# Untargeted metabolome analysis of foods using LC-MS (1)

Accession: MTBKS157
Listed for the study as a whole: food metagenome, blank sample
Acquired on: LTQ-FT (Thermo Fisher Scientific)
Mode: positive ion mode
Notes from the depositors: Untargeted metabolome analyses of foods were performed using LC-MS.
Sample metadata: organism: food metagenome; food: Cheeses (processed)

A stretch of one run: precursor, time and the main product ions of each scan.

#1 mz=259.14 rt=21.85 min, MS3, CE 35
241.1301 / 999
213.1330 / 209
97.8542 / 120
130.1079 / 61
223.2179 / 40
213.9590 / 36

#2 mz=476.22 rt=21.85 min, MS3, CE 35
329.0862 / 999
301.2013 / 785
253.0238 / 500
415.2326 / 400
459.2568 / 376
431.8682 / 283
285.2190 / 166
458.3747 / 163
330.1870 / 122
397.3858 / 120
305.2173 / 98
390.0932 / 81
344.9574 / 71
317.2204 / 65
440.5727 / 53
362.0948 / 50
442.2880 / 47
271.3094 / 43

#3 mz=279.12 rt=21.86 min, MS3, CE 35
148.0089 / 999
103.9919 / 242
262.1608 / 211
261.2000 / 105
231.2167 / 96
130.0731 / 36
233.2319 / 21
244.0017 / 20

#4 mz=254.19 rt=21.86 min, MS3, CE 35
195.0947 / 999
194.1713 / 582
237.1800 / 516
212.1046 / 60
209.3047 / 29
220.2210 / 24

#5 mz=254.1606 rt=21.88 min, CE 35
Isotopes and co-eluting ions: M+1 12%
195.0575 / 999
194.0985 / 658
237.1001 / 581
212.0683 / 56
220.1980 / 46

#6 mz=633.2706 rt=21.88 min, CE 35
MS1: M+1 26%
487.2043 / 999
469.2459 / 935
615.2576 / 645
374.1531 / 243
451.1641 / 225
597.2780 / 176
423.1882 / 166
441.2767 / 148
356.1902 / 108
459.2300 / 88
260.1959 / 85
243.0195 / 80
598.2242 / 46
389.2577 / 45
244.9755 / 41
371.3731 / 36
616.5775 / 26

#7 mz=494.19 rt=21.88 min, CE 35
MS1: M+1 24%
476.2428 / 999
279.1589 / 747
347.1597 / 589
216.1156 / 359
318.8804 / 242
477.1717 / 198
329.1581 / 171
421.8643 / 104
459.2757 / 99
481.5752 / 68
270.8710 / 60
330.1469 / 56
199.1251 / 30
362.1590 / 29
458.4133 / 26
254.1308 / 24
442.1719 / 22
411.8121 / 22

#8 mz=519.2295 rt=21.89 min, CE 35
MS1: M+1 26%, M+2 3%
354.2154 / 999
277.0619 / 694
259.0536 / 664
501.2032 / 623
372.1018 / 406
483.2186 / 314
225.0713 / 268
241.1144 / 211
326.1630 / 80
402.1696 / 66
465.2720 / 46
197.1120 / 41
147.9745 / 36
510.4661 / 34
455.0028 / 27
384.1857 / 27
242.9332 / 26
454.0249 / 25

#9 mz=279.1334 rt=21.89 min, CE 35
262.1540 / 999
115.8693 / 361
135.9249 / 203
261.0072 / 55
234.2204 / 36
204.9563 / 36
147.9508 / 21
146.9224 / 20

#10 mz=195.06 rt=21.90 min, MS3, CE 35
167.1120 / 999
124.9920 / 119
98.0409 / 86

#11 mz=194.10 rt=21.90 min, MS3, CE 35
166.0495 / 999
97.0295 / 96
176.1658 / 46
125.0403 / 39
177.0462 / 36
69.9449 / 29
149.1159 / 26

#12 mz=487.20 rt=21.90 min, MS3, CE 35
469.2804 / 999
423.1982 / 230
374.2347 / 183
451.1043 / 153
243.0549 / 151
358.2342 / 96
459.2712 / 87
441.1512 / 85
196.8694 / 57
355.8585 / 48
433.0689 / 34
244.8958 / 31
